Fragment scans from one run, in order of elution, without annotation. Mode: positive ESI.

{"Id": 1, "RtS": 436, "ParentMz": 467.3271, "mz": [165.095,193.124,194.128,261.189,317.248,318.249,319.256,465.299], "intensity": [0.02,0.04,0.06,0.02,1.00,0.18,0.03,0.19]}

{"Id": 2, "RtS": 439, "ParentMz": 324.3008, "mz": [62.066,67.059,79.058,81.074,91.058,93.074,95.089,105.073,107.089,109.105,119.089,121.105,123.120,133.104,147.120,186.224,306.281,307.268], "intensity": [0.18,0.28,0.20,0.75,0.19,0.27,1.00,0.19,0.20,0.52,0.18,0.22,0.21,0.26,0.20,0.37,0.75,0.27]}

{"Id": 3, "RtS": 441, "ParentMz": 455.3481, "mz": [115.039,121.107,161.135,165.093,453.273], "intensity": [1.00,0.33,0.36,0.41,0.27]}

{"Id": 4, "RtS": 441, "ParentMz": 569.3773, "mz": [87.049,117.095,165.092,166.097,175.139,277.217,361.191,389.256,540.369,541.362], "intensity": [0.36,0.95,1.00,0.41,0.85,0.37,0.51,0.37,0.50,0.37]}

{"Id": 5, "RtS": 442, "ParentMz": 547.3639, "mz": [86.101,87.047,99.083,103.043,108.091,175.136,184.077,245.124,375.202,487.284,491.288,518.339,545.369], "intensity": [0.22,0.25,0.25,0.36,0.29,0.29,1.00,0.25,0.26,0.35,0.25,0.54,0.41]}

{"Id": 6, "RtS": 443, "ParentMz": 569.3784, "mz": [109.105,115.079,117.094,165.096,175.138,361.188,513.290,540.353,540.850], "intensity": [0.49,0.53,0.63,0.57,0.60,0.57,0.44,1.00,0.42]}

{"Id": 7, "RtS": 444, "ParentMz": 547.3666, "mz": [99.084,117.093,131.072,184.076,487.285,518.352,544.359,545.358], "intensity": [0.16,0.12,0.14,1.00,0.13,0.13,0.13,0.24]}

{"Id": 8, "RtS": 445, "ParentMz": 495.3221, "mz": [131.079,155.015,493.303], "intensity": [0.39,0.64,1.00]}

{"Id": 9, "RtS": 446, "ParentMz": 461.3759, "mz": [95.090,109.103,119.088,123.120,137.102,137.135,149.100,149.134,151.081,161.134,165.093,166.098,176.085,177.093,191.108,205.126,426.357,443.353], "intensity": [0.05,0.03,0.06,0.04,0.03,0.03,0.09,0.03,0.08,0.05,1.00,0.11,0.03,0.06,0.06,0.13,0.05,0.06]}

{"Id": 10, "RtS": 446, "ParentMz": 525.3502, "mz": [86.097,104.110,117.059,184.077,341.311,496.337,497.351,506.367], "intensity": [0.08,0.27,0.09,1.00,0.09,0.10,0.06,0.07]}

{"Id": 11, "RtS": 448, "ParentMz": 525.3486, "mz": [104.109,125.005,145.092,155.012,184.077,341.305,497.338,506.370], "intensity": [0.26,0.08,0.09,0.08,1.00,0.15,0.07,0.08]}

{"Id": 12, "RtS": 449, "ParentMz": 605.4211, "mz": [95.090,131.075,141.020,165.094,166.097,167.099,205.123,261.222,279.236,293.212,297.248,337.236,338.238,341.123,429.376,567.468,569.360,569.870], "intensity": [0.02,0.04,0.03,1.00,0.12,0.02,0.01,0.02,0.04,0.02,0.02,0.20,0.05,0.02,0.02,0.02,0.02,0.02]}

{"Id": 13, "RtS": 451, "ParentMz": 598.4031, "mz": [108.090,117.095,123.046,131.074,175.136,209.101,227.145,233.176,337.250,403.362,462.270,463.264,562.374,562.866,563.371,569.382], "intensity": [0.23,0.73,0.32,0.46,0.77,0.23,0.22,0.35,0.29,0.49,0.60,0.27,1.00,0.43,0.23,0.35]}

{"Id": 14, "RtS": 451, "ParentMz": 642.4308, "mz": [59.056,87.047,103.042,108.089,115.081,117.096,165.095,175.136,429.379,469.365,470.369,542.243,606.392,613.414,639.387], "intensity": [0.23,0.32,0.22,0.25,0.22,0.62,0.37,0.60,0.18,1.00,0.42,0.33,0.23,0.30,0.40]}

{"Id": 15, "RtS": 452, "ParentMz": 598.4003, "mz": [87.048,99.086,108.092,117.094,123.048,131.074,157.125,175.137,233.176,337.253,361.184,403.357,457.324,458.337,462.271,464.273,562.372,569.374], "intensity": [0.28,0.28,0.25,1.00,0.41,0.33,0.32,0.83,0.37,0.38,0.27,0.49,0.30,0.27,0.84,0.26,0.71,0.46]}

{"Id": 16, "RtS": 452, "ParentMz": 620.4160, "mz": [87.048,117.095,137.112,175.134,353.957,393.973,413.982,415.971,455.985,475.993,477.986,520.277,540.008,541.005,558.021,584.384,591.398,591.901], "intensity": [0.09,0.25,0.11,0.10,0.09,0.14,0.13,0.10,0.15,0.22,0.39,0.12,1.00,0.12,0.46,0.09,0.13,0.09]}

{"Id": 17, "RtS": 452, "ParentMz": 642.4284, "mz": [108.087,117.094,131.074,132.103,165.096,175.136,199.024,469.368,542.245,613.409], "intensity": [0.36,0.86,0.43,0.55,0.40,0.64,0.36,1.00,0.64,0.59]}

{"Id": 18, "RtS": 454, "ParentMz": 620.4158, "mz": [103.042,115.082,117.095,157.125,165.094,175.136,329.958,347.172,389.258,393.969,455.988,475.997,477.988,540.006,541.019,558.016,591.397,617.438], "intensity": [0.15,0.11,0.40,0.16,0.87,0.13,0.13,0.12,0.11,0.15,0.13,0.33,0.24,1.00,0.22,0.37,0.12,0.14]}

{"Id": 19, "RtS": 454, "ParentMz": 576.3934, "mz": [87.047,99.084,103.041,108.090,115.078,117.096,118.097,131.074,175.134,375.197,491.291,540.333,547.863,548.367], "intensity": [0.37,0.56,0.28,0.35,0.42,1.00,0.20,0.18,0.44,0.22,0.22,0.22,0.28,0.20]}

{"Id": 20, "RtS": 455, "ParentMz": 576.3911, "mz": [87.049,99.083,108.090,117.095,137.110,157.125,175.134,276.065,375.199,433.241,491.281,547.373,547.866], "intensity": [1.00,0.50,0.49,0.54,0.40,1.00,0.56,0.67,0.43,0.42,0.36,0.58,0.75]}

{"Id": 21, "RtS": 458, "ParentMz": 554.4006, "mz": [108.090,117.092,133.090,145.087,157.124,175.133,313.277,525.351], "intensity": [0.48,0.52,0.47,0.95,0.61,0.91,1.00,0.77]}

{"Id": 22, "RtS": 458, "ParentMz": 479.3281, "mz": [135.119,165.094,187.040,193.167,313.213,315.231,327.201,395.257,396.262], "intensity": [0.17,0.72,0.40,0.16,0.23,0.16,0.21,1.00,0.51]}

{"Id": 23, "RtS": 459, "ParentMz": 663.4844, "mz": [131.073,175.136,197.083,661.462], "intensity": [1.00,0.13,0.15,0.13]}

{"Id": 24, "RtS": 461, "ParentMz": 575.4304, "mz": [119.091,573.385], "intensity": [0.86,1.00]}

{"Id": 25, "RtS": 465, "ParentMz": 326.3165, "mz": [62.067,69.074,79.059,81.074,83.090,93.073,95.089,97.106,107.090,109.104,111.119,121.105,123.121,135.121,149.135,247.245,308.295,309.281], "intensity": [0.11,0.11,0.09,0.21,0.20,0.20,0.28,0.16,0.28,0.21,0.08,0.30,0.11,0.31,0.13,0.12,1.00,0.65]}

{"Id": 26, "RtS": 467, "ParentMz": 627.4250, "mz": [87.048,103.041,108.090,115.078,117.094,142.941,157.126,175.136,205.114,233.180,303.145,313.204,361.184,419.221,477.275,593.356,598.398,624.037], "intensity": [0.33,0.24,0.37,0.28,1.00,0.16,0.53,0.49,0.17,0.26,0.15,0.16,0.22,0.20,0.18,0.18,0.31,0.21]}

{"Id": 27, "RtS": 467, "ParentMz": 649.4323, "mz": [87.047,99.088,115.079,157.104,175.135,233.176,389.239,405.209,463.262,471.382,472.381,620.421,620.923,621.422,637.387,646.446,647.422], "intensity": [0.19,0.16,0.21,0.22,0.53,0.26,0.17,0.23,0.17,1.00,0.21,0.53,0.19,0.19,0.24,0.24,0.41]}

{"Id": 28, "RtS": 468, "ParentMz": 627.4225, "mz": [87.048,103.042,115.080,117.095,147.071,157.107,157.126,175.141,233.175,331.206,361.188,419.231,447.298,477.264,593.354,598.405,598.901,624.035], "intensity": [0.56,0.30,0.51,1.00,0.24,0.28,0.29,0.29,0.44,0.29,0.35,0.31,0.30,0.25,0.39,0.81,0.53,0.80]}

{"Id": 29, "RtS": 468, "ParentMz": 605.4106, "mz": [85.034,87.048,108.090,117.094,137.105,141.021,165.094,166.096,175.135,233.175,431.389,432.393,491.283,547.368,576.383,576.892,603.383,603.416], "intensity": [0.02,0.06,0.07,0.09,0.03,0.03,1.00,0.10,0.05,0.03,0.13,0.02,0.03,0.03,0.05,0.03,0.03,0.03]}

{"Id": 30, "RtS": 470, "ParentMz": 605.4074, "mz": [87.048,95.089,103.040,117.096,137.102,137.133,157.126,165.094,166.097,175.135,233.176,317.159,331.209,431.385,576.393,576.887,603.384,603.424], "intensity": [0.12,0.11,0.12,0.19,0.07,0.07,0.10,1.00,0.15,0.11,0.07,0.08,0.08,0.18,0.11,0.07,0.07,0.08]}

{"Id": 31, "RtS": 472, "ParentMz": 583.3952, "mz": [117.094,131.074,157.125,175.136,233.177,313.199,554.368,554.880], "intensity": [0.40,0.45,0.45,0.57,0.41,0.38,1.00,0.76]}

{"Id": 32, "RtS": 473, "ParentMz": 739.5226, "mz": [86.100,116.074,120.084,233.169,261.162,263.141,264.143,336.291,346.278,364.289,365.286,459.359,460.362,477.368,478.375,624.438,737.490,737.989], "intensity": [0.59,0.53,0.58,0.23,0.20,0.96,0.12,0.08,0.23,0.14,0.07,1.00,0.37,0.18,0.07,0.07,0.58,0.48]}

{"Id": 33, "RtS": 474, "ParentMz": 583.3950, "mz": [117.097,145.090,175.138,331.177,389.209,554.375,554.873], "intensity": [0.56,0.38,0.39,0.33,0.60,0.78,1.00]}

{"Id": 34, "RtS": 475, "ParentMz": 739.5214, "mz": [86.101,108.088,116.074,117.095,120.083,175.136,233.171,261.160,263.141,264.146,346.275,364.282,459.360,460.367,477.367,736.468,737.488,737.990], "intensity": [0.21,0.05,0.17,0.13,0.21,0.09,0.08,0.08,0.26,0.06,0.06,0.06,0.30,0.11,0.06,0.04,1.00,0.82]}

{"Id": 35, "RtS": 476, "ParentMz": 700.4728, "mz": [87.048,103.041,115.079,117.094,133.092,157.127,175.135,184.077,186.129,233.175,313.194,391.195,565.324,671.446,671.953,681.414], "intensity": [0.35,0.30,0.40,1.00,0.16,0.46,0.73,0.32,0.21,0.23,0.25,0.16,0.21,0.31,0.22,0.18]}

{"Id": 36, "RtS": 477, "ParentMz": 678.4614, "mz": [87.049,99.084,103.043,108.088,115.076,117.075,117.093,157.127,166.131,175.135,233.178,579.334,642.920,649.441,649.943,650.448], "intensity": [0.32,0.26,0.47,1.00,0.20,0.16,0.98,0.27,0.21,0.51,0.42,0.15,0.15,0.19,0.24,0.18]}

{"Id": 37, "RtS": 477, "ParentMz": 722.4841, "mz": [103.043,108.092,115.078,117.093,131.072,175.134,233.176,447.299,609.349,693.954,719.502], "intensity": [0.28,0.57,0.27,0.63,0.31,1.00,0.91,0.30,0.29,0.46,0.31]}

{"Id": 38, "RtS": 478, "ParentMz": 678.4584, "mz": [79.070,87.047,89.064,99.084,103.045,108.090,115.081,117.093,133.089,157.123,175.135,233.177,389.254,463.245,505.330,521.291,649.446,649.926], "intensity": [0.25,0.91,0.25,0.27,0.22,0.60,0.22,1.00,0.25,0.22,0.65,0.40,0.21,0.33,0.23,0.34,0.39,0.21]}

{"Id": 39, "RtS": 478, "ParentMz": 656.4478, "mz": [87.048,99.085,103.043,108.090,115.077,117.094,133.092,157.126,163.098,175.135,186.127,233.176,361.183,419.229,477.271,535.314,627.419,627.924], "intensity": [0.80,0.24,0.33,0.55,0.28,1.00,0.24,0.50,0.23,0.78,0.24,0.28,0.30,0.27,0.37,0.19,0.27,0.21]}

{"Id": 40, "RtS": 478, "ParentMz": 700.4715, "mz": [87.048,99.085,108.088,115.079,117.094,133.090,157.108,175.135,233.181,313.204,333.157,371.244,537.323,623.366,671.450], "intensity": [0.39,0.62,0.38,0.33,1.00,0.53,0.39,0.66,0.28,0.33,0.45,0.30,0.29,0.28,0.68]}

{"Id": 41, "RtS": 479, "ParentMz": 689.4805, "mz": [99.083,117.095,175.138,233.177,282.277,313.199,333.154,391.194,449.237,507.283,623.361,681.408,685.929,686.427,686.913,687.431], "intensity": [0.57,0.86,0.92,0.42,0.52,0.68,0.33,0.75,0.59,0.39,0.33,0.44,0.43,1.00,0.32,0.47]}

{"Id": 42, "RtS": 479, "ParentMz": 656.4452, "mz": [87.048,99.083,103.042,108.089,115.080,117.095,133.090,157.127,175.136,233.179,313.198,361.185,419.220,477.264,593.343,627.424,627.924,651.392], "intensity": [0.45,0.21,0.32,0.29,0.31,1.00,0.22,0.53,0.39,0.46,0.21,0.17,0.17,0.17,0.25,0.50,0.42,0.28]}

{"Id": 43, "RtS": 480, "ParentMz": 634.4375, "mz": [87.048,99.084,108.090,115.079,117.095,137.109,157.123,166.130,175.136,176.138,204.159,233.177,313.198,353.238,491.278,605.410,605.915,631.453], "intensity": [0.48,0.24,1.00,0.18,0.65,0.22,0.64,0.16,0.75,0.18,0.17,0.48,0.25,0.17,0.20,0.27,0.32,0.23]}

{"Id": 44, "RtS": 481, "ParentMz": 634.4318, "mz": [87.049,99.083,101.100,108.089,117.094,137.109,157.105,157.126,175.136,186.128,233.173,255.159,331.209,491.283,605.407,605.906,607.363,631.430], "intensity": [0.86,0.31,0.27,0.35,1.00,0.25,0.28,0.27,0.50,0.21,0.32,0.21,0.24,0.31,0.78,0.43,0.28,0.25]}

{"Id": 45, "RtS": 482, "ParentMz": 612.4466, "mz": [87.047,99.083,108.090,115.078,117.094,133.088,137.111,157.128,175.136,609.334,610.341], "intensity": [0.88,0.76,0.73,0.69,0.65,0.33,0.72,0.29,0.74,1.00,0.46]}

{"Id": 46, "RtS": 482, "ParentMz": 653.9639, "mz": [103.043,117.095,175.134,535.308,650.439,650.936,651.412], "intensity": [0.42,0.83,0.53,0.32,1.00,0.69,0.36]}

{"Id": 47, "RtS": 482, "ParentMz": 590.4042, "mz": [167.108,277.219,411.363,532.695,554.371,554.863,555.377,587.420], "intensity": [0.15,0.16,0.84,0.24,1.00,0.45,0.46,0.19]}

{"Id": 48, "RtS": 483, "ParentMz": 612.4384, "mz": [87.050,108.094,115.077,117.094,157.126,175.135,583.396,584.382,609.339,609.444,610.338], "intensity": [0.45,0.37,0.48,1.00,0.49,0.59,0.93,0.37,0.83,0.46,0.48]}

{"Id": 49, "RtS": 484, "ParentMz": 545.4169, "mz": [543.364], "intensity": [1.00]}

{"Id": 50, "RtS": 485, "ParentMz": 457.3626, "mz": [93.075,95.090,137.099,165.093,166.095,205.123], "intensity": [0.13,0.13,0.18,1.00,0.21,0.12]}

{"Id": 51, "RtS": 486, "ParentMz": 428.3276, "mz": [83.090,103.058,107.089,109.105,119.084,120.084,121.089,131.051,149.063,151.078,165.093,166.088,167.093,191.110], "intensity": [0.03,0.05,0.04,0.05,0.04,1.00,0.11,0.05,0.06,0.04,0.14,0.45,0.06,0.03]}

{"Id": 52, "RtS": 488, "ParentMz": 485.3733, "mz": [321.278,322.279,482.371,483.256,483.379], "intensity": [1.00,0.14,0.10,0.05,0.73]}

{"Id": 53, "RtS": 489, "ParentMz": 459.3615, "mz": [83.091,107.089,109.104,137.100,163.116,165.093,166.099,177.094,179.108,189.130,191.111,199.115,203.109,205.124,219.141,413.345,441.334,457.348], "intensity": [0.04,0.06,0.07,0.10,0.07,1.00,0.14,0.14,0.05,0.05,0.08,0.05,0.08,0.15,0.05,0.04,0.04,0.19]}

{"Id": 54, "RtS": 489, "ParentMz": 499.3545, "mz": [117.094,163.074,441.221,481.330,483.348,497.279,497.327], "intensity": [0.13,0.12,0.18,0.11,0.12,1.00,0.41]}

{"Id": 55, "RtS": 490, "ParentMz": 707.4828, "mz": [99.082,103.043,108.090,115.080,117.095,157.122,175.135,176.140,184.075,186.126,207.125,233.178,331.210,405.211,447.297,505.339,637.370,678.458], "intensity": [0.27,0.44,0.59,0.35,1.00,0.25,0.95,0.30,0.57,0.31,0.26,0.34,0.30,0.37,0.28,0.28,0.38,0.53]}

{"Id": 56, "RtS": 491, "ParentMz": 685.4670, "mz": [87.048,99.085,103.042,108.089,115.078,117.094,137.110,157.105,157.128,175.136,361.190,447.294,477.276,535.307,593.356,656.442,656.942,657.452], "intensity": [0.45,0.42,0.24,0.29,0.32,1.00,0.39,0.20,0.28,0.77,0.23,0.18,0.24,0.26,0.20,0.50,0.24,0.22]}

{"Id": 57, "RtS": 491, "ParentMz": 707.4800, "mz": [99.086,108.089,115.079,117.094,131.075,133.090,137.110,175.136,184.075,233.179,389.248,405.208,406.218,463.256,521.288,579.341,667.419,678.454], "intensity": [0.34,0.34,0.49,1.00,0.53,0.65,0.47,0.70,0.73,0.93,0.30,0.47,0.30,0.53,0.39,0.36,0.31,0.34]}

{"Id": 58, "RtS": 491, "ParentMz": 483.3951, "mz": [187.040,321.278,322.292,480.312,481.255,481.324,481.366], "intensity": [0.13,1.00,0.12,0.15,0.14,0.14,0.48]}

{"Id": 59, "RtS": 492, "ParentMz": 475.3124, "mz": [147.123,251.049,252.054,307.111,308.112,363.173,364.177,365.174,419.232,473.288], "intensity": [0.04,0.76,0.15,1.00,0.16,0.93,0.22,0.04,0.15,0.04]}

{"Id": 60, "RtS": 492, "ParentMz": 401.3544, "mz": [81.074,95.088,97.068,109.068,109.104,110.072,121.103,123.084,133.104,135.121,147.120,149.135,159.120,161.136,177.130,299.239,365.324,383.333], "intensity": [0.08,0.10,0.64,1.00,0.09,0.09,0.08,0.19,0.09,0.09,0.07,0.10,0.08,0.07,0.08,0.12,0.09,0.29]}

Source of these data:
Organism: Mus musculus
MS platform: impact
Preparation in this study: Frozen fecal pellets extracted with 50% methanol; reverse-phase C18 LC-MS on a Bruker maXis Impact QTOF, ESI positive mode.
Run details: time: day 0 post-infection; infection phase: pre; material: feces; method: LC-MS C18 positive ESI, maXis Impact; treatment: Trypanosoma cruzi infection (CL+Luc); health: Chagas disease (infected); latitude and longitude as deposited: 32.84 N, 117.26 W; extract: 50% methanol
Repository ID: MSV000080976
